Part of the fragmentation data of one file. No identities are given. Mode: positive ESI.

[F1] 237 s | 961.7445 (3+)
MZ,INTENSITY
240.1351,100
226.1193,98
235.1178,83
201.1220,77
227.1044,76
301.0442,70
226.1558,67
237.1355,67
284.1241,65
200.1397,64
213.0886,63
231.1250,61
225.0971,58
355.0638,53

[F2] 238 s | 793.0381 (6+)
MZ,INTENSITY
444.2309,100
342.1511,76
426.2140,74
358.1723,70
858.4612,64
608.3109,64
373.1880,61
543.2992,56
700.3663,55
745.3798,53
747.3710,51
756.3806,49
520.2524,49
372.1841,47

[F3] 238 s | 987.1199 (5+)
MZ,INTENSITY
1220.5142,100
1371.6660,92
1064.5127,86
1036.5172,85
3417.3455,85
756.3756,83
1480.7285,82
444.2199,80
1291.3870,76
515.9451,75
373.1898,74
852.4639,74
828.4298,71
359.1277,70

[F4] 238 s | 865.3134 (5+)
MZ,INTENSITY
556.2722,100
301.0386,98
588.6325,85
931.9861,69
932.4750,68
1420.6581,68
342.1540,67
324.1456,66
588.9699,63
1393.6870,62
1111.5400,62
337.1877,60
823.3594,60
693.3484,60

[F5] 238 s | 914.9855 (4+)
MZ,INTENSITY
301.0443,100
330.1480,60
443.2365,48
254.1505,47
273.1181,46
274.1288,43
1065.5200,42
1119.5394,38
784.9871,34
3219.6262,34
886.4450,34
335.1828,34
284.1241,33
325.1503,32

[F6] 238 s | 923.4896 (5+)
MZ,INTENSITY
337.1878,100
355.1572,96
337.1479,95
341.1439,75
323.1705,72
497.2337,68
1033.4789,67
708.3251,66
781.4106,65
395.1996,64
2159.4229,62
554.2916,62
827.3813,62
915.4414,61

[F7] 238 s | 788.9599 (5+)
MZ,INTENSITY
331.1613,100
277.1203,71
301.0330,47
284.1241,40
644.3482,37
373.2285,31
502.2708,30
280.1661,30
1063.5439,28
644.8577,23
1101.5823,23
314.1402,22
376.1873,22
472.2783,21

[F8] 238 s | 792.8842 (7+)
MZ,INTENSITY
444.2277,100
608.3247,81
426.2130,80
745.3750,71
858.4637,69
520.2469,68
1286.6268,62
1220.5598,61
700.3649,60
543.3034,56
673.3329,55
471.2552,53
924.4296,52
813.4085,52

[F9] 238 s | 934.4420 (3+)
MZ,INTENSITY
235.1209,100
197.1276,96
231.1247,71
240.1343,64
195.0882,57
254.1487,56
237.1351,55
274.1244,51
324.1454,50
201.1241,48
249.0982,47
285.1298,47
444.2266,45
209.1413,45

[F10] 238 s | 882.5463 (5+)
MZ,INTENSITY
444.2286,100
358.1718,94
324.1470,79
342.1501,74
373.1876,69
745.3799,69
858.4581,69
426.2130,67
543.3007,63
756.3828,63
707.3566,52
608.8224,49
1220.5449,48
608.3123,48

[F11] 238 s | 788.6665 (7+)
MZ,INTENSITY
687.3705,100
644.8577,95
459.2552,88
644.3482,88
574.2897,70
790.3741,70
5333.7402,67
1063.5439,61
1062.5393,60
601.3290,59
472.2783,58
915.4711,54
989.4959,53
690.3011,51

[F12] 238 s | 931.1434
MZ,INTENSITY
444.2299,100
426.2125,89
756.3755,62
858.4536,61
745.3762,59
796.3713,55
646.3016,55
543.3064,54
780.3798,51
707.3547,49
780.9183,48
520.2493,46
725.3627,46
706.3460,45

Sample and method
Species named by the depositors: Rattus norvegicus
MS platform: Thermo Q Exactive HF-X Orbitrap
Sample: method: positive ion mode, reversed phase HSS T3; material: Rat H9C2 cell line; chromatography: Reversed phase; ACQUITY UPLC HSS T3 (100 x 2.1mm,1.8um)
Title: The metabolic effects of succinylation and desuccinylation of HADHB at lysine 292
